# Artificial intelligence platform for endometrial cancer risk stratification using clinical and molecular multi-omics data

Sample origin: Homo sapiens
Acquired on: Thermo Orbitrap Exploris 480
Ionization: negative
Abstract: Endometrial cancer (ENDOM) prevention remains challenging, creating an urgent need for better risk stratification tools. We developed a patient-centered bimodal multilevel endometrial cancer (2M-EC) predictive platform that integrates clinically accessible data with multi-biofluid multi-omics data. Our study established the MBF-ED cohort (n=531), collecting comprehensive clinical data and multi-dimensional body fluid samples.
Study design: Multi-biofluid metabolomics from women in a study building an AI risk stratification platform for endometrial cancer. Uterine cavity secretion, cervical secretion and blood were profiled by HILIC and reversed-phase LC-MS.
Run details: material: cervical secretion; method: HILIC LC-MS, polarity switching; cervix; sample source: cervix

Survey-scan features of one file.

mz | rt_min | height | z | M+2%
101.024 | 4.18 | 2.7e6 | - | -
95.025 | 4.18 | 4.6e5 | - | -
312.157 | 4.19 | 2.9e5 | - | -
134.895 | 4.20 | 9.0e5 | - | -
300.193 | 4.20 | 5.0e5 | - | -
263.059 | 4.20 | 4.7e5 | - | -
221.093 | 4.22 | 2.5e6 | 1 | -
371.230 | 4.22 | 4.9e5 | 1 | -
167.013 | 4.22 | 4.6e5 | - | -
85.004 | 4.22 | 3.7e5 | - | -
263.628 | 4.22 | 3.6e5 | - | -
211.109 | 4.22 | 2.7e5 | - | -
117.056 | 4.23 | 3.1e5 | - | -
301.070 | 4.24 | 2.2e5 | - | -
251.104 | 4.25 | 1.4e6 | 1 | -
235.109 | 4.26 | 2.3e6 | 1 | -
415.256 | 4.26 | 9.4e5 | 1 | -
231.027 | 4.26 | 5.9e5 | - | -
342.019 | 4.26 | 5.7e5 | - | -
188.021 | 4.26 | 4.9e5 | - | -
498.209 | 4.26 | 3.4e5 | 1 | -
202.108 | 4.27 | 1.1e6 | - | -
524.225 | 4.27 | 4.4e5 | 1 | -
464.225 | 4.27 | 2.6e5 | - | -
316.188 | 4.28 | 8.1e5 | 1 | -
86.025 | 4.28 | 3.1e5 | - | -
153.031 | 4.29 | 7.8e5 | - | -
304.130 | 4.29 | 3.0e5 | - | -
151.061 | 4.30 | 1.5e6 | - | -
229.012 | 4.30 | 6.5e5 | - | -
437.268 | 4.30 | 4.8e5 | 1 | -
328.040 | 4.30 | 3.7e5 | - | -
546.283 | 4.30 | 3.7e5 | 1 | -
375.167 | 4.30 | 2.6e5 | - | -
169.098 | 4.30 | 2.3e5 | - | -
524.300 | 4.32 | 1.8e6 | 1 | 10
242.140 | 4.32 | 7.2e5 | 1 | -
245.086 | 4.32 | 4.6e5 | 1 | -
664.419 | 4.32 | 2.9e5 | - | -
100.023 | 4.32 | 2.7e5 | - | -
185.057 | 4.32 | 2.3e5 | - | -
187.109 | 4.33 | 1.4e6 | 1 | -
73.030 | 4.33 | 1.0e6 | - | -
435.252 | 4.33 | 8.0e5 | 1 | -
544.267 | 4.33 | 5.9e5 | 1 | -
494.235 | 4.33 | 5.0e5 | 1 | -
345.156 | 4.34 | 4.5e5 | 1 | -
262.093 | 4.35 | 1.3e6 | - | -
520.268 | 4.35 | 7.1e5 | - | -
299.073 | 4.35 | 6.0e5 | - | -
658.396 | 4.35 | 2.6e5 | - | -
344.017 | 4.36 | 5.5e5 | - | -
272.162 | 4.36 | 3.4e5 | - | -
694.373 | 4.36 | 2.3e5 | - | -
227.104 | 4.37 | 1.1e6 | 1 | -
119.035 | 4.37 | 8.6e5 | - | -
112.988 | 4.37 | 4.6e5 | - | -
90.028 | 4.38 | 3.1e6 | - | -
219.081 | 4.38 | 4.7e5 | 1 | -
184.062 | 4.38 | 2.2e5 | - | -
619.288 | 4.39 | 7.2e5 | 1 | 24
121.030 | 4.39 | 6.0e5 | - | -
227.140 | 4.40 | 3.2e6 | 1 | -
599.320 | 4.40 | 2.8e6 | 1 | 10
75.009 | 4.40 | 1.0e6 | - | -
326.092 | 4.40 | 5.9e5 | 1 | -
274.120 | 4.40 | 2.8e5 | - | -
597.305 | 4.42 | 4.4e5 | 1 | -
490.241 | 4.42 | 3.9e5 | 1 | -
172.098 | 4.44 | 3.1e6 | 1 | -
251.104 | 4.44 | 1.1e6 | 1 | -
109.041 | 4.44 | 4.9e5 | - | -
146.966 | 4.44 | 4.7e5 | - | -
595.289 | 4.45 | 4.0e5 | - | -
880.852 | 4.45 | 2.7e5 | 1 | -
571.289 | 4.46 | 5.2e5 | 1 | -
316.113 | 4.46 | 2.3e5 | - | -
183.016 | 4.47 | 1.2e6 | - | -
494.235 | 4.47 | 8.3e5 | 1 | 8
258.029 | 4.47 | 7.3e5 | - | -
187.109 | 4.48 | 2.2e6 | 1 | -
245.097 | 4.48 | 7.2e5 | 1 | -
190.072 | 4.48 | 6.2e5 | - | -
791.797 | 4.48 | 6.1e5 | 1 | -
216.124 | 4.48 | 3.1e5 | - | -
245.114 | 4.48 | 2.6e5 | - | -
329.126 | 4.49 | 2.3e5 | - | -
183.027 | 4.49 | 2.2e5 | - | -
74.025 | 4.50 | 6.6e5 | - | -
464.302 | 4.50 | 3.1e5 | 1 | -
127.001 | 4.50 | 2.8e5 | - | -
300.135 | 4.50 | 2.5e5 | - | -
115.040 | 4.52 | 5.0e5 | - | -
102.028 | 4.53 | 3.0e5 | - | -
440.141 | 4.53 | 2.2e5 | - | -
212.023 | 4.54 | 3.4e5 | - | -
89.029 | 4.54 | 3.4e5 | - | -
116.929 | 4.55 | 1.2e6 | - | -
88.040 | 4.56 | 2.0e6 | 1 | -
818.816 | 4.56 | 1.5e6 | - | -
291.099 | 4.56 | 2.6e5 | - | -
286.070 | 4.57 | 7.4e5 | - | -
72.009 | 4.57 | 6.1e5 | - | -
158.939 | 4.57 | 4.3e5 | - | -
313.089 | 4.57 | 3.8e5 | - | -
836.826 | 4.57 | 3.6e5 | - | -
256.059 | 4.58 | 2.0e6 | - | -
302.172 | 4.58 | 2.0e6 | 1 | -
116.928 | 4.58 | 1.6e6 | - | -
177.991 | 4.58 | 1.2e6 | - | -
385.162 | 4.58 | 8.2e5 | 1 | -
286.177 | 4.58 | 8.0e5 | - | -
231.099 | 4.58 | 7.4e5 | 1 | -
249.049 | 4.58 | 7.4e5 | - | -
258.056 | 4.58 | 7.4e5 | - | -
276.085 | 4.58 | 6.9e5 | 1 | -
222.030 | 4.58 | 5.1e5 | - | -
262.049 | 4.58 | 4.6e5 | - | -
345.192 | 4.58 | 3.1e5 | - | -
204.064 | 4.58 | 2.9e5 | - | -
952.926 | 4.58 | 2.6e5 | 1 | -
428.251 | 4.58 | 2.6e5 | - | -
755.820 | 4.58 | 2.2e5 | - | -
342.167 | 4.58 | 2.2e5 | - | -
246.075 | 4.59 | 2.7e6 | 1 | -
177.040 | 4.59 | 2.4e6 | - | -
351.133 | 4.59 | 2.3e6 | 1 | -
87.009 | 4.59 | 1.5e6 | - | -
367.106 | 4.59 | 6.1e5 | - | -
433.136 | 4.59 | 2.3e5 | - | -
124.040 | 4.59 | 2.3e5 | - | -
90.028 | 4.60 | 1.7e6 | - | -
103.040 | 4.60 | 1.3e6 | - | -
249.091 | 4.60 | 1.3e6 | 1 | -
122.976 | 4.60 | 4.9e5 | - | -
115.921 | 4.60 | 4.6e5 | - | -
360.177 | 4.60 | 2.5e5 | - | -
105.989 | 4.60 | 2.5e5 | - | -
216.051 | 4.60 | 2.4e5 | - | -
210.017 | 4.62 | 1.6e6 | - | -
75.009 | 4.62 | 1.5e6 | - | -
390.143 | 4.62 | 1.0e6 | 1 | -
87.020 | 4.62 | 1.0e6 | - | -
283.078 | 4.62 | 6.3e5 | - | -
154.051 | 4.62 | 5.2e5 | - | -
103.004 | 4.62 | 3.9e5 | - | -
300.039 | 4.62 | 3.2e5 | - | -
261.041 | 4.62 | 3.0e5 | - | -
138.971 | 4.62 | 3.0e5 | - | -
406.117 | 4.62 | 2.6e5 | - | -
72.009 | 4.63 | 7.4e5 | - | -
241.038 | 4.63 | 5.7e5 | - | -
237.088 | 4.63 | 5.2e5 | - | -
116.051 | 4.63 | 4.9e5 | - | -
408.199 | 4.63 | 4.5e5 | - | -
286.141 | 4.63 | 4.1e5 | - | -
288.060 | 4.63 | 3.7e5 | - | -
429.154 | 4.63 | 3.7e5 | - | -
427.172 | 4.63 | 3.4e5 | 1 | -
165.069 | 4.63 | 3.2e5 | - | -
143.119 | 4.63 | 2.7e5 | - | -
307.068 | 4.63 | 2.5e5 | - | -
90.028 | 4.64 | 1.7e6 | - | -
281.114 | 4.64 | 1.5e6 | 1 | -
225.064 | 4.64 | 1.0e6 | 1 | -
745.947 | 4.64 | 8.0e5 | 1 | 32
74.025 | 4.64 | 6.2e5 | - | -
691.960 | 4.64 | 5.2e5 | 1 | -
450.209 | 4.64 | 4.9e5 | 1 | -
343.199 | 4.64 | 3.5e5 | - | -
372.078 | 4.64 | 2.7e5 | - | -
110.061 | 4.64 | 2.3e5 | - | -
709.971 | 4.64 | 2.3e5 | - | -
754.956 | 4.64 | 2.3e5 | - | -
228.124 | 4.64 | 2.2e5 | - | -
292.130 | 4.65 | 1.1e6 | 1 | -
272.087 | 4.65 | 2.9e5 | - | -
315.096 | 4.65 | 2.3e5 | - | -
285.085 | 4.66 | 7.2e5 | 1 | -
422.214 | 4.66 | 2.5e5 | - | -
464.225 | 4.67 | 5.6e5 | 1 | -
188.093 | 4.67 | 3.6e5 | - | -
808.831 | 4.67 | 2.4e5 | - | -
125.036 | 4.67 | 2.3e5 | - | -
73.030 | 4.68 | 6.6e5 | - | -
99.020 | 4.68 | 2.9e5 | - | -
282.252 | 4.68 | 2.5e5 | - | -
129.103 | 4.69 | 1.2e6 | - | -
317.148 | 4.69 | 7.8e5 | 1 | -
298.141 | 4.69 | 6.1e5 | - | -
112.040 | 4.69 | 4.3e5 | - | -
431.178 | 4.69 | 4.2e5 | - | -
357.214 | 4.69 | 3.6e5 | - | -
356.159 | 4.69 | 3.5e5 | - | -
286.102 | 4.69 | 3.4e5 | - | -
218.117 | 4.69 | 3.2e5 | - | -
130.098 | 4.69 | 3.2e5 | - | -
104.035 | 4.69 | 2.9e5 | - | -
330.167 | 4.69 | 2.8e5 | - | -
476.225 | 4.69 | 2.8e5 | - | -
